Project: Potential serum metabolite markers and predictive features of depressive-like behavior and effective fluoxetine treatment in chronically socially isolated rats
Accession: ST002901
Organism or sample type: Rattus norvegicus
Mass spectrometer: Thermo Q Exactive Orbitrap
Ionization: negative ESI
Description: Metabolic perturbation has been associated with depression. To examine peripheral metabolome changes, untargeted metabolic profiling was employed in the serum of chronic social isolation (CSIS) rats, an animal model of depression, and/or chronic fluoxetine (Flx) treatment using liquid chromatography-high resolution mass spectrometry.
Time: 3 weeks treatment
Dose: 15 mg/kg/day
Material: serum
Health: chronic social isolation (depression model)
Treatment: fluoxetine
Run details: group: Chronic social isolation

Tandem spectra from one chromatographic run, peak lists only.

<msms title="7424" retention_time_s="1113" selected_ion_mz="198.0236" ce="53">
<masses>85.9106 98.4616 103.2816 128.3954</masses>
<heights>946 869 1000 848</heights>
</msms>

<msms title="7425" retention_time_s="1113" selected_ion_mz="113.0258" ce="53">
<masses>57.0008 61.7364 68.9957 78.9721 84.1332 105.4516 110.5875</masses>
<heights>60 75 1000 61 64 75 85</heights>
</msms>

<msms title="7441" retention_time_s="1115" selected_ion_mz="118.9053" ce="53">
<masses>55.9458 61.8461 65.8449 73.2156 73.3816 96.1055</masses>
<heights>705 752 793 798 723 1000</heights>
</msms>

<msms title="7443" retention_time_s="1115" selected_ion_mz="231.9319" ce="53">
<masses>61.8358 66.4127 72.6332 84.8571 95.4778 96.1481 99.9268</masses>
<heights>868 742 811 753 779 895 1000</heights>
</msms>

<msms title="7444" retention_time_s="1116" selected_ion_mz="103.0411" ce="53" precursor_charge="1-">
<masses>50.6381 57.9196 63.2903 65.9510 71.2656</masses>
<heights>644 874 787 825 1000</heights>
</msms>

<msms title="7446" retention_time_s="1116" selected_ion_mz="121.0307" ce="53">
<masses>50.5606 52.6471 75.3816 99.6951 121.0309</masses>
<heights>220 192 270 252 1000</heights>
</msms>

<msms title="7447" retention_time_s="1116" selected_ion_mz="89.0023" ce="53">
<masses>71.0139 72.9933 87.0094</masses>
<heights>1000 276 627</heights>
</msms>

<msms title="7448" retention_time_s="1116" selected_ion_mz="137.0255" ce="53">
<masses>57.2565 93.0356</masses>
<heights>197 1000</heights>
</msms>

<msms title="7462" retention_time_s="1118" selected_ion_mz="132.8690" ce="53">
<masses>63.2898 63.7517 132.8692</masses>
<heights>95 93 1000</heights>
</msms>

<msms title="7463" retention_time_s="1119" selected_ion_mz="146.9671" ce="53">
<masses>61.9882 88.9697 89.0247 102.9497 139.8810</masses>
<heights>1000 49 73 60 52</heights>
</msms>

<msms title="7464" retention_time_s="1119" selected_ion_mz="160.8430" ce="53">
<masses>59.0136 73.0297 79.9883 118.9496 160.8434</masses>
<heights>210 406 198 217 1000</heights>
</msms>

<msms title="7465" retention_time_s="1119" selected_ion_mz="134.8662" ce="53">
<masses>51.2384 52.1847 53.1321 77.8971 134.8667</masses>
<heights>73 73 77 82 1000</heights>
</msms>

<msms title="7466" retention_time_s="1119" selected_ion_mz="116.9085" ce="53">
<masses>71.0505 99.9268 111.8367 113.3035</masses>
<heights>721 1000 468 469</heights>
</msms>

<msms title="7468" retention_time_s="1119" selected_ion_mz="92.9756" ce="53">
<masses>65.0147 71.5291</masses>
<heights>958 1000</heights>
</msms>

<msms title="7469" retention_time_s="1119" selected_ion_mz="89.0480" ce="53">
<masses>71.0140 87.0094</masses>
<heights>1000 760</heights>
</msms>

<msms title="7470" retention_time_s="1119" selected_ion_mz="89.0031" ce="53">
<masses>71.0139 72.9933 87.0092</masses>
<heights>1000 209 615</heights>
</msms>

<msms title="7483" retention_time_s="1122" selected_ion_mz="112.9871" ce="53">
<masses>68.9957 70.0366 71.3797 76.4006 86.9335 97.4217 98.4721</masses>
<heights>1000 60 64 69 59 66 66</heights>
</msms>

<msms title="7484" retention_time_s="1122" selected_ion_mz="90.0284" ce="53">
<masses>50.5770 51.1387 54.5362 86.7276 90.0285</masses>
<heights>39 39 44 46 1000</heights>
</msms>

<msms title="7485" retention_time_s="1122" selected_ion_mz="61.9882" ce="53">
<masses>61.9883</masses>
<heights>1000</heights>
</msms>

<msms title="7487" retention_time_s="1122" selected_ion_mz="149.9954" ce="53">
<masses>76.2636 90.4483 91.9739 92.6117 98.1389 149.9952</masses>
<heights>771 727 896 714 776 1000</heights>
</msms>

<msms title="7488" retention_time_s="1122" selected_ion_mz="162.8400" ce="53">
<masses>51.6566 56.8013 76.9951 78.7691 91.3025 128.0662 162.8401</masses>
<heights>110 123 120 154 148 150 1000</heights>
</msms>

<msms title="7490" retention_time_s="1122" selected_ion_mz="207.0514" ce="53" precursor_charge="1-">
<masses>52.1392 53.3246 79.2764 115.3418 152.6695 204.3470</masses>
<heights>704 756 1000 939 906 887</heights>
</msms>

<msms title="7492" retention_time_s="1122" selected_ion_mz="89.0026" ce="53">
<masses>71.0139 87.0093</masses>
<heights>1000 639</heights>
</msms>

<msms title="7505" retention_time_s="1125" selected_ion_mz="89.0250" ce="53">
<masses>71.0140 87.0094 89.0251</masses>
<heights>23 15 1000</heights>
</msms>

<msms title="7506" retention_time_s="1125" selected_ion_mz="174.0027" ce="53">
<masses>56.0830 61.9883 97.1144 103.8650 112.8633 127.9904 130.9001 143.0275</masses>
<heights>46 1000 50 66 55 58 60 57</heights>
</msms>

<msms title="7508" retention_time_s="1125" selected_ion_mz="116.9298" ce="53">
<masses>57.8953 71.0502 73.0297 91.9752 97.0589 99.9268 104.1220 116.9302</masses>
<heights>330 344 702 476 311 1000 299 793</heights>
</msms>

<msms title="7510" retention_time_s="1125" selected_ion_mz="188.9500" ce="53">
<masses>57.1285 67.4499 78.1696 144.9603 170.3767 179.2259</masses>
<heights>734 596 620 1000 625 722</heights>
</msms>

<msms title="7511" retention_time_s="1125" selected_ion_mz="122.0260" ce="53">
<masses>61.9880 66.0348 94.0308 122.0260</masses>
<heights>458 372 1000 976</heights>
</msms>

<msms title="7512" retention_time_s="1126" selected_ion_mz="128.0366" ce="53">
<masses>65.9546 78.8843 99.0475 103.0904 128.0366</masses>
<heights>504 452 1000 507 914</heights>
</msms>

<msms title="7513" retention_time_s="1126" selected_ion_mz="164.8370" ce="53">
<masses>50.5790 52.0232 60.3167 67.6398 70.0424 73.2840 108.0116 112.7650</masses>
<heights>671 768 814 684 777 946 951 1000</heights>
</msms>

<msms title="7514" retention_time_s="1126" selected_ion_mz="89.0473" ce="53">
<masses>71.0139 72.9932 87.0093</masses>
<heights>1000 208 705</heights>
</msms>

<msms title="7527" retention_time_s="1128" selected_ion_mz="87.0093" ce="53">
<masses>50.3435 54.2600 68.9524 78.1831 80.2209 87.0093</masses>
<heights>248 206 253 298 265 1000</heights>
</msms>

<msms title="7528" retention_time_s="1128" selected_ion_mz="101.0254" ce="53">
<masses>59.0135 60.9441 73.0295 81.9457 101.0257</masses>
<heights>620 490 770 622 1000</heights>
</msms>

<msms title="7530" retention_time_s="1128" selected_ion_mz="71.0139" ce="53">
<masses>68.2489 71.0140</masses>
<heights>453 1000</heights>
</msms>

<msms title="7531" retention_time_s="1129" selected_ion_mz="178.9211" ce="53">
<masses>56.3519 57.9756 63.4065 70.1372 88.2365 96.8934 122.8955</masses>
<heights>700 836 604 650 729 781 1000</heights>
</msms>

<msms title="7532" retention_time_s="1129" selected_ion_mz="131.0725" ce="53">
<masses>55.6332 57.3800 60.5917 85.0662</masses>
<heights>522 552 542 1000</heights>
</msms>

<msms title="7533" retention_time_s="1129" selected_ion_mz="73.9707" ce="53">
<masses>53.3615 57.4808 60.6378 66.4543</masses>
<heights>893 1000 930 894</heights>
</msms>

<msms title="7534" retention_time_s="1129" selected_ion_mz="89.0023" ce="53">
<masses>71.0139 87.0093</masses>
<heights>1000 581</heights>
</msms>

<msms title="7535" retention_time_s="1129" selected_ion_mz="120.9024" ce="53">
<masses>64.2612 67.1328 92.5953 100.9631 115.3170</masses>
<heights>639 874 1000 737 779</heights>
</msms>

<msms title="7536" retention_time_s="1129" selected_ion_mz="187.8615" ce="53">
<masses>57.1213 58.2787 67.2167 69.7627 75.5079 95.5009 96.7765 143.8308</masses>
<heights>747 859 980 900 868 825 810 1000</heights>
</msms>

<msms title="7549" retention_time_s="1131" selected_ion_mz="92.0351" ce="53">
<masses>53.7309 54.0963 63.5719 92.0353</masses>
<heights>45 47 59 1000</heights>
</msms>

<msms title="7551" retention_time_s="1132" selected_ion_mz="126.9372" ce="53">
<masses>50.4924 79.3155 82.9465 83.1551</masses>
<heights>172 199 1000 211</heights>
</msms>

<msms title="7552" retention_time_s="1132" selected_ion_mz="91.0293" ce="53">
<masses>81.5078 91.0294</masses>
<heights>260 1000</heights>
</msms>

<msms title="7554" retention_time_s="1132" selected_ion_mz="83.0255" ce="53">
<masses>57.5538 83.0255</masses>
<heights>581 1000</heights>
</msms>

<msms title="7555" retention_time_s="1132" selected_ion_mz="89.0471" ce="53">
<masses>71.0139 72.9932 87.0094</masses>
<heights>1000 196 604</heights>
</msms>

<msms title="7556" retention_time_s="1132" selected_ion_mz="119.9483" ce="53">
<masses>54.3462 59.2921 61.9882 64.2334 91.7647</masses>
<heights>148 166 1000 178 175</heights>
</msms>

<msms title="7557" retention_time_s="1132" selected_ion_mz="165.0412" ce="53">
<masses>51.6740 84.4195 108.2487 124.1424</masses>
<heights>676 979 850 1000</heights>
</msms>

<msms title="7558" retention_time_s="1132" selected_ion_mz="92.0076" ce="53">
<masses>71.9812 77.1068 80.0251 87.0319</masses>
<heights>852 1000 904 897</heights>
</msms>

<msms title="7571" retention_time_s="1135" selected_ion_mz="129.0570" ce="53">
<masses>53.3075 58.9220 79.6932 84.9436 88.2715 95.2776 96.2225</masses>
<heights>445 369 426 1000 508 520 526</heights>
</msms>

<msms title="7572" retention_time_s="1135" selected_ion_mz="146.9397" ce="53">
<masses>58.6447 61.9883 68.1631 89.0250 96.0068 104.2593 113.1755 137.4422</masses>
<heights>37 1000 35 78 48 38 41 41</heights>
</msms>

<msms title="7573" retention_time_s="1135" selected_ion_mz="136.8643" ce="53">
<masses>51.9265 56.0668 58.9914 81.0750 93.0355 136.8638</masses>
<heights>177 185 182 229 1000 990</heights>
</msms>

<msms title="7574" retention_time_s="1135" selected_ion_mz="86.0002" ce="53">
<masses>51.3716 57.0843 63.9448 66.2225 71.1664 71.7957 86.0003</masses>
<heights>261 315 299 411 354 344 1000</heights>
</msms>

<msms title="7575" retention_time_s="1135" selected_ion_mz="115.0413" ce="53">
<masses>53.5198 55.1213 55.4866 60.5293 68.8230 68.8972 81.3253 85.9628 93.8308 96.2399 103.7165</masses>
<heights>831 917 724 798 944 726 857 836 841 857 1000</heights>
</msms>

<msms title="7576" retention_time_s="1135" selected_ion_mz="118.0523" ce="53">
<masses>57.1660 70.6919 74.0249 79.3324 81.1399 87.8826 88.7421 89.9800 93.7181 96.5335</masses>
<heights>468 481 1000 660 530 549 572 523 535 550</heights>
</msms>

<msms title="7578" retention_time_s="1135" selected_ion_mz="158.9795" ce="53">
<masses>54.6472 55.9935 63.2888 82.6049 85.2141 93.5402</masses>
<heights>782 719 726 1000 766 820</heights>
</msms>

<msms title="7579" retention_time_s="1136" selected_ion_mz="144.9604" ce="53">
<masses>65.6832 67.8361 74.6796 84.2974 84.4943 90.4337 93.0472 96.5396 124.5708</masses>
<heights>830 878 797 919 848 891 968 874 1000</heights>
</msms>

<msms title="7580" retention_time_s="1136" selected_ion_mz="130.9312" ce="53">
<masses>51.6619 57.9892 60.3204 61.2003 61.6187 64.1947 64.9796 71.5601 81.5684 85.0663</masses>
<heights>503 503 576 525 504 578 555 533 571 1000</heights>
</msms>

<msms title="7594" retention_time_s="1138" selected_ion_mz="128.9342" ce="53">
<masses>51.3101 70.3820 71.3658 84.9436 87.9164</masses>
<heights>425 581 530 1000 512</heights>
</msms>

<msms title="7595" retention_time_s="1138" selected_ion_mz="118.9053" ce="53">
<masses>50.1595 60.5323 74.1088 76.1708 79.3903 81.8214 85.6345 104.3533 113.6326</masses>
<heights>716 687 751 673 789 689 1000 850 733</heights>
</msms>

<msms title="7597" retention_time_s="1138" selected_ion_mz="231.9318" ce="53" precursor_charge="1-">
<masses>51.9482 54.0594 57.8994 99.8560 170.0063 184.7867 221.1888</masses>
<heights>854 679 661 844 865 847 1000</heights>
</msms>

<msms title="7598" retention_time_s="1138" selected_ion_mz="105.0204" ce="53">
<masses>52.4048 59.0137 85.9129</masses>
<heights>985 1000 898</heights>
</msms>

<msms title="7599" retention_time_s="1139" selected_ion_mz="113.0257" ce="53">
<masses>50.7127 60.3731 68.9958 85.7382</masses>
<heights>58 61 1000 62</heights>
</msms>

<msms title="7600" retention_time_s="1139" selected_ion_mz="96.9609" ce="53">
<masses>51.9458 57.9844 78.9557 78.9593 79.9578 96.9611</masses>
<heights>76 93 93 588 291 1000</heights>
</msms>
